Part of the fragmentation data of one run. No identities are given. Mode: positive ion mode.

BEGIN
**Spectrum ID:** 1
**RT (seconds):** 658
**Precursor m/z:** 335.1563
#mz	rel. int.
134.9846	0.20
146.9833	0.22
164.9924	0.21
170.9897	0.22
185.0035	0.20
237.0489	0.25
283.1041	0.28
331.1241	0.33
333.1396	1.00
335.1553	0.99
END

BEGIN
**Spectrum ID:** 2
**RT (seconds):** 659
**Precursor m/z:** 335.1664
#mz	rel. int.
146.9883	0.28
170.9937	0.30
189.0033	0.25
189.0344	0.29
215.0483	0.23
281.0971	0.24
283.1133	0.28
331.1346	0.34
333.1492	1.00
335.1652	0.98
END

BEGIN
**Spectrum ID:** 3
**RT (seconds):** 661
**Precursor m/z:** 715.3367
#mz	rel. int.
136.0609	0.07
184.0753	0.09
333.1541	0.15
335.1699	1.00
336.1725	0.20
353.1801	0.14
413.2375	0.08
693.1921	0.07
713.3384	0.08
715.3331	0.38
END

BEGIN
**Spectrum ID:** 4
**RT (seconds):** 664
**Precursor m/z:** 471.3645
#mz	rel. int.
251.0458	0.04
287.0931	0.06
307.1046	0.11
363.1760	0.07
377.2172	0.03
393.2159	0.06
395.2227	0.07
413.2326	0.14
414.2341	0.11
471.3638	1.00
END

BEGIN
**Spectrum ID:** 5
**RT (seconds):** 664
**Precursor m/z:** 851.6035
#mz	rel. int.
133.0826	0.04
136.0748	0.03
161.1203	0.03
213.0925	0.03
240.0722	0.03
350.1515	0.03
363.1671	0.03
385.2268	0.03
573.0865	0.03
851.6029	1.00
END

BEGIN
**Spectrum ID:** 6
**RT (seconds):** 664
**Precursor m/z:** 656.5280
#mz	rel. int.
169.1908	0.19
213.2183	0.30
463.0999	0.24
464.0972	0.18
519.1588	1.00
520.1643	0.30
531.2126	0.33
547.2234	0.20
575.2164	0.95
576.2232	0.59
END

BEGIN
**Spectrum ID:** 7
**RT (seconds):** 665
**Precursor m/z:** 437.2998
#mz	rel. int.
113.0002	0.93
113.0261	0.09
141.9584	0.09
169.0257	1.00
170.0286	0.13
188.0120	0.09
282.8821	0.08
335.1676	0.12
353.1698	0.12
355.1911	0.14
END

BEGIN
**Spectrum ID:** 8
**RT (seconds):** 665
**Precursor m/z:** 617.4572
#mz	rel. int.
289.9372	0.04
393.9673	0.06
413.9764	0.06
475.9940	0.05
477.9879	0.05
519.1610	0.05
540.0037	0.16
558.0132	0.04
575.2189	0.05
617.4573	1.00
END

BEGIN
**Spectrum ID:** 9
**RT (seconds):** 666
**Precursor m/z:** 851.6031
#mz	rel. int.
264.8759	0.05
401.1655	0.04
435.5168	0.04
451.2496	0.05
506.7774	0.05
593.3964	0.05
601.6614	0.05
679.3958	0.05
684.6128	0.04
851.6032	1.00
END

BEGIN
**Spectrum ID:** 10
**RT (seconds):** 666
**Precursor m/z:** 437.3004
#mz	rel. int.
112.9996	0.93
142.0077	0.09
169.0250	1.00
190.8742	0.10
311.1668	0.11
312.1761	0.10
330.1777	0.12
333.1680	0.09
335.1663	0.16
414.1685	0.10
END

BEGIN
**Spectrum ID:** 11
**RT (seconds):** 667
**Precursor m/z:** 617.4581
#mz	rel. int.
393.9703	0.02
413.9727	0.02
415.9724	0.02
455.9890	0.02
475.9906	0.02
477.9906	0.02
519.1572	0.02
540.0047	0.08
558.0121	0.03
617.4567	1.00
END

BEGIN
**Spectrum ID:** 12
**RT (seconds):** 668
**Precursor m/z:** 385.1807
#mz	rel. int.
140.9873	0.51
146.9892	0.48
149.0004	0.47
164.9953	0.45
167.0114	0.54
174.9915	0.42
175.0196	0.66
200.0258	0.47
381.1488	0.39
385.1794	1.00
END

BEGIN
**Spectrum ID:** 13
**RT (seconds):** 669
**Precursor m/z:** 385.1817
#mz	rel. int.
134.9888	0.72
138.9848	0.59
146.9893	0.57
149.0031	0.79
163.0191	0.61
164.9982	0.67
186.0110	0.59
201.0319	0.62
383.1655	0.76
385.1824	1.00
END

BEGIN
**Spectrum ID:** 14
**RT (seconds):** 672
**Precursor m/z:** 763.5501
#mz	rel. int.
102.0177	0.02
184.0723	0.08
345.3586	0.02
381.8017	0.02
500.2789	0.02
570.6623	0.02
677.9684	0.02
695.9708	0.06
739.9604	0.03
763.5501	1.00
END

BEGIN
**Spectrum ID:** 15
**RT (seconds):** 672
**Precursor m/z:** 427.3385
#mz	rel. int.
136.0618	0.03
149.0403	0.03
184.9880	0.03
252.8721	0.03
284.0669	0.03
290.9153	0.03
331.1565	0.03
338.1906	0.08
385.6795	0.03
427.3376	1.00
END

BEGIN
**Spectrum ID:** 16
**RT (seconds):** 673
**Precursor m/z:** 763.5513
#mz	rel. int.
130.0798	0.01
184.0729	0.07
185.0880	0.01
214.2228	0.01
540.0032	0.01
564.0292	0.02
677.9601	0.04
695.9794	0.01
739.9669	0.03
763.5515	1.00
END

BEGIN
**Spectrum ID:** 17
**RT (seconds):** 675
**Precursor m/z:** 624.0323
#mz	rel. int.
540.0043	0.11
622.0287	1.00
END

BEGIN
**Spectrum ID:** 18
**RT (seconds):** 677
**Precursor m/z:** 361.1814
#mz	rel. int.
150.9812	0.22
152.9986	0.23
201.0336	0.26
210.0319	0.25
213.0336	0.22
227.0491	0.25
355.1334	0.22
357.1519	0.34
359.1661	0.76
361.1813	1.00
END

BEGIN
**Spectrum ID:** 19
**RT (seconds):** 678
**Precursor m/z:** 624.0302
#mz	rel. int.
477.9883	0.06
540.0043	0.12
558.0156	0.04
622.0287	1.00
END

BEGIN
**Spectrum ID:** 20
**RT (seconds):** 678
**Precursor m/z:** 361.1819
#mz	rel. int.
134.9883	0.29
146.9886	0.32
164.9990	0.32
201.0353	0.17
213.0347	0.22
215.0497	0.23
265.0887	0.18
357.1513	0.24
359.1651	0.61
361.1812	1.00
END

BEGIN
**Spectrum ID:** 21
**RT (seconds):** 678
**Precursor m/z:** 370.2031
#mz	rel. int.
252.0794	0.41
307.1339	0.67
309.1501	0.65
311.1659	1.00
312.1647	0.33
325.1469	0.41
327.1599	0.87
328.1600	0.29
329.1776	0.65
347.1865	0.94
END

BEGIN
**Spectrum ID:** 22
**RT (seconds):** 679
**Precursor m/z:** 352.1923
#mz	rel. int.
146.9877	0.19
165.0359	0.22
179.0517	0.20
307.1342	0.54
309.1495	1.00
311.1661	0.57
325.1469	0.35
327.1634	0.91
329.1763	0.78
347.1865	0.54
END

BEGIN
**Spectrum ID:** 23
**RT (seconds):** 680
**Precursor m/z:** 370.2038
#mz	rel. int.
113.9723	0.26
131.9729	0.19
179.0488	0.24
307.1321	0.55
309.1521	0.36
311.1666	1.00
325.1485	0.24
327.1602	0.81
329.1749	0.68
347.1857	0.48
END

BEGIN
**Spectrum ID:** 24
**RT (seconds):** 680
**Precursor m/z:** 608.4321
#mz	rel. int.
184.0164	0.15
309.1524	0.16
311.1660	0.87
312.1698	0.16
327.1612	0.25
329.1766	1.00
330.1803	0.27
347.1876	0.90
348.1884	0.21
365.1964	0.20
END

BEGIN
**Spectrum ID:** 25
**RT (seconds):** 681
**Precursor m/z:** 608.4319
#mz	rel. int.
309.1509	0.15
310.1582	0.18
311.1653	0.81
312.1697	0.21
327.1617	0.19
329.1761	1.00
330.1797	0.27
347.1879	0.86
348.1898	0.22
365.1974	0.18
END

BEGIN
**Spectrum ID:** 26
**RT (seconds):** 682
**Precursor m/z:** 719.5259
#mz	rel. int.
169.1947	0.01
184.0719	0.03
215.2307	0.01
307.6712	0.01
478.3309	0.01
508.2915	0.01
577.5174	0.01
618.3252	0.01
717.4346	0.01
719.5261	1.00
END

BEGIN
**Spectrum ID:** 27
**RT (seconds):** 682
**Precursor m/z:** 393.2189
#mz	rel. int.
165.0350	0.12
174.9903	0.12
307.1357	0.42
309.1503	0.61
311.1659	0.82
325.1459	0.23
327.1613	0.65
329.1765	1.00
330.1784	0.16
347.1873	0.74
END

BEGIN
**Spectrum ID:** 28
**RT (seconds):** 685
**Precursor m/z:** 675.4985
#mz	rel. int.
155.1490	0.02
291.1141	0.01
301.7344	0.01
458.1929	0.01
478.3177	0.02
479.1223	0.02
494.1093	0.02
507.0574	0.01
577.0239	0.01
675.5002	1.00
END

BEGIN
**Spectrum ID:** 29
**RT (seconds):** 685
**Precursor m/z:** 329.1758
#mz	rel. int.
172.8605	0.65
190.8723	1.00
200.8648	0.34
208.8833	0.72
226.8920	0.60
236.8757	0.29
246.8629	0.39
254.8882	0.39
282.8808	0.28
307.1310	0.28
END

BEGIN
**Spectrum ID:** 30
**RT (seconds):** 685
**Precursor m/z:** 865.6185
#mz	rel. int.
100.9764	0.02
129.1005	0.02
252.1236	0.02
309.2037	0.02
329.1774	0.03
331.8044	0.02
347.1844	0.02
355.1720	0.02
600.3607	0.02
865.6205	1.00
END

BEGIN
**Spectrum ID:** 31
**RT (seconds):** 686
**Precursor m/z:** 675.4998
#mz	rel. int.
158.9953	0.01
184.0767	0.01
198.0329	0.01
310.2285	0.01
311.1592	0.01
427.2432	0.02
448.3493	0.01
469.4211	0.01
636.6417	0.01
675.5003	1.00
END

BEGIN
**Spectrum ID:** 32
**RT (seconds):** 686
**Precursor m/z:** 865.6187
#mz	rel. int.
125.1377	0.02
135.1036	0.02
172.0663	0.02
177.1176	0.02
255.8584	0.02
467.2961	0.02
470.2872	0.02
475.1159	0.02
831.5753	0.02
865.6188	1.00
END

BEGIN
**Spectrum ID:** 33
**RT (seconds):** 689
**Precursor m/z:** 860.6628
#mz	rel. int.
117.0916	0.57
161.1187	0.58
169.1947	1.00
177.1096	0.75
204.0856	1.00
213.2195	0.77
221.1333	0.53
257.2495	0.71
301.2727	0.68
309.1860	0.51
END

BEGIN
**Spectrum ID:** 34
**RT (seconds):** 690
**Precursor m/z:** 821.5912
#mz	rel. int.
58.9910	0.04
129.1044	0.03
467.2789	0.03
533.5822	0.03
567.3431	0.03
619.4659	0.03
740.1014	0.03
777.9221	0.02
819.6442	0.03
821.5927	1.00
END

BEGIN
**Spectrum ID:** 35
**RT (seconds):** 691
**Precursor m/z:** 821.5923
#mz	rel. int.
59.9475	0.01
97.1013	0.01
157.1186	0.01
183.1514	0.01
228.1299	0.01
258.1049	0.01
365.2067	0.01
526.3066	0.01
684.3895	0.01
821.5927	1.00
END

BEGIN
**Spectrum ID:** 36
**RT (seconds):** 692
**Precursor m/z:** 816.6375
#mz	rel. int.
127.1470	0.39
133.0859	0.58
169.1923	0.81
177.1125	0.62
184.0736	0.46
213.2198	0.38
221.1344	0.25
257.2457	1.00
258.2451	0.26
301.2714	0.88
END

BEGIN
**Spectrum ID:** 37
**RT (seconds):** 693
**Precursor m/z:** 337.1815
#mz	rel. int.
134.9900	0.28
138.9840	0.39
146.9881	0.42
155.0151	0.40
198.0336	0.27
251.0720	0.32
283.1109	0.36
333.1483	0.34
335.1652	1.00
337.1788	0.62
END

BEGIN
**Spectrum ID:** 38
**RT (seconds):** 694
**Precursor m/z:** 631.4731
#mz	rel. int.
141.9689	0.02
234.0711	0.02
335.1697	0.03
336.1722	0.03
337.1823	0.14
353.1913	0.02
354.1922	0.03
355.1923	0.23
356.1981	0.03
631.4741	1.00
END

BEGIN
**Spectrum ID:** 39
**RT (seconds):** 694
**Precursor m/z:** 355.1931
#mz	rel. int.
165.0365	0.24
189.0347	0.21
237.0566	0.22
251.0704	0.18
333.1530	0.33
335.1671	1.00
336.1672	0.29
337.1825	0.60
353.1791	0.27
355.1915	0.69
END

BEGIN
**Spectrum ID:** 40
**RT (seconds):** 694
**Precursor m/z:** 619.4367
#mz	rel. int.
335.1673	0.20
336.1740	0.11
337.1819	0.75
338.1846	0.17
353.1821	0.09
355.1925	1.00
356.1950	0.21
477.9879	0.08
540.0055	0.24
558.0150	0.10
END

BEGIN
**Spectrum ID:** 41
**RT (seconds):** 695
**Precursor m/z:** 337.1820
#mz	rel. int.
127.9904	0.40
146.9872	0.37
151.0202	0.49
165.0374	0.39
170.9947	0.38
238.0640	0.38
269.0799	0.35
333.1507	0.63
335.1651	1.00
337.1810	0.81
END

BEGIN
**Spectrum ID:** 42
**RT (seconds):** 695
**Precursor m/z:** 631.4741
#mz	rel. int.
238.0627	0.02
335.1664	0.04
336.1780	0.04
337.1818	0.10
338.1832	0.02
353.2001	0.02
354.1913	0.02
355.1917	0.21
356.1973	0.03
631.4744	1.00
END

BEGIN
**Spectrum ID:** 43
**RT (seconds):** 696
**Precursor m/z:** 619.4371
#mz	rel. int.
238.0634	0.08
335.1661	0.24
336.1738	0.11
337.1816	0.67
338.1843	0.14
355.1928	1.00
356.1946	0.22
477.9876	0.11
540.0049	0.29
558.0142	0.09
END

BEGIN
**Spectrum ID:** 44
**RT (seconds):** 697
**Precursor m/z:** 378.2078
#mz	rel. int.
165.0354	0.13
170.9944	0.14
179.0503	0.13
333.1511	0.32
335.1660	0.94
336.1694	0.20
337.1813	0.66
353.1773	0.31
355.1924	1.00
356.1949	0.18
END

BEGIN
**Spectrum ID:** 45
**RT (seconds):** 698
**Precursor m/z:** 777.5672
#mz	rel. int.
129.1000	0.01
145.1039	0.01
146.9751	0.01
184.0711	0.03
214.2178	0.02
257.0490	0.01
387.1946	0.03
387.2825	0.02
663.3848	0.01
777.5678	1.00
END

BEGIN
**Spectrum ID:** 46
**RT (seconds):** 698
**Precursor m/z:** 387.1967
#mz	rel. int.
134.9890	0.24
146.9858	0.24
149.0040	0.39
164.9976	0.32
201.0326	0.39
227.0410	0.28
237.0554	0.30
253.0540	0.31
385.1833	0.33
387.1965	1.00
END

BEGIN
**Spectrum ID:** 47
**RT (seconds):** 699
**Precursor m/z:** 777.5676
#mz	rel. int.
88.9925	0.01
120.0766	0.01
184.0738	0.02
201.1305	0.01
346.6898	0.01
384.1703	0.01
387.2935	0.01
668.6108	0.01
773.8041	0.01
777.5677	1.00
END

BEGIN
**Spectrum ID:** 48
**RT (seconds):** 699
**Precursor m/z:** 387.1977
#mz	rel. int.
134.9889	0.37
146.9886	0.56
152.9988	0.32
164.9982	0.40
201.0341	0.32
229.0285	0.44
237.0583	0.39
383.1681	0.37
385.1831	0.48
387.1974	1.00
END

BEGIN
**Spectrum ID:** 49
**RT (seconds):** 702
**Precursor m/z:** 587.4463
#mz	rel. int.
271.1465	0.03
285.1177	0.02
286.1307	0.04
287.1297	0.02
299.1384	0.35
300.1424	0.09
447.6930	0.01
584.2629	0.02
585.2554	0.02
587.4476	1.00
END

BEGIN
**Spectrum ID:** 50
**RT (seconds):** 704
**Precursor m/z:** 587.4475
#mz	rel. int.
214.1093	0.01
253.0902	0.01
286.1293	0.02
299.1380	0.18
299.1803	0.01
300.1407	0.06
301.1463	0.02
311.9570	0.01
519.3844	0.01
587.4472	1.00
END

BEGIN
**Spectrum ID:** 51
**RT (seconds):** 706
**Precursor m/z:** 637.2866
#mz	rel. int.
147.1127	0.12
337.0145	0.35
393.0750	0.34
394.0783	0.08
525.1645	0.44
526.1666	0.12
581.2269	1.00
582.2296	0.32
583.2325	0.08
637.2873	0.32
END

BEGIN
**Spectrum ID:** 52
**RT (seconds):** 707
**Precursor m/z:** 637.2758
#mz	rel. int.
147.1100	0.10
337.0079	0.40
393.0684	0.39
394.0714	0.07
469.0945	0.08
525.1543	0.41
526.1585	0.15
581.2158	1.00
582.2178	0.30
637.2751	0.35
END

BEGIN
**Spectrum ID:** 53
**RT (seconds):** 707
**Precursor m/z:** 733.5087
#mz	rel. int.
184.0649	0.18
185.0666	0.03
380.2463	0.01
384.2312	0.01
733.5084	1.00
END

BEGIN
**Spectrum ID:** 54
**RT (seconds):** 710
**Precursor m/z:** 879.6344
#mz	rel. int.
177.9831	0.01
200.1479	0.01
213.2154	0.02
299.6869	0.01
319.9313	0.01
479.3441	0.01
709.8392	0.01
753.0332	0.01
852.4786	0.01
879.6368	1.00
END

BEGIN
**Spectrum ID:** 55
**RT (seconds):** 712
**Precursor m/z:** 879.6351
#mz	rel. int.
95.0923	0.01
120.0800	0.01
135.1175	0.01
170.1941	0.01
441.1351	0.01
622.0258	0.01
703.3538	0.01
777.1639	0.01
778.8605	0.01
879.6360	1.00
END

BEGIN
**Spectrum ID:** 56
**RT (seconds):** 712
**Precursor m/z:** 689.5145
#mz	rel. int.
192.9389	0.02
245.8287	0.02
282.8854	0.02
361.8488	0.02
407.4004	0.02
571.1751	0.02
622.0339	0.02
664.2437	0.02
687.4921	0.02
689.5139	1.00
END

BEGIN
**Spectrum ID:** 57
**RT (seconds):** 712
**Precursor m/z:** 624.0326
#mz	rel. int.
477.9883	0.04
540.0058	0.11
622.0286	1.00
END

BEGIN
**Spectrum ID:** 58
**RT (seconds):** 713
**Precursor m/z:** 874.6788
#mz	rel. int.
110.0731	0.24
117.0878	0.47
133.0855	0.39
161.1169	0.25
177.1100	0.29
204.0850	0.25
233.1753	0.27
257.2455	1.00
345.2971	0.31
874.6813	0.27
END

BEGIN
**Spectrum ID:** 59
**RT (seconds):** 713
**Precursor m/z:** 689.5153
#mz	rel. int.
121.0404	0.01
139.1138	0.01
184.0716	0.01
318.8105	0.01
319.2916	0.01
365.7919	0.01
430.7554	0.01
515.5274	0.01
622.0236	0.01
689.5155	1.00
END

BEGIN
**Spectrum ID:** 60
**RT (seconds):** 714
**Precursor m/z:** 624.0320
#mz	rel. int.
477.9880	0.06
540.0050	0.14
622.0289	1.00
END

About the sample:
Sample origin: Homo sapiens
Acquired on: maXis
Preparation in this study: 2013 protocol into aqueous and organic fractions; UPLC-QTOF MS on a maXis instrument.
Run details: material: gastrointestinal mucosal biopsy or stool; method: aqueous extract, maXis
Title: Human dataset
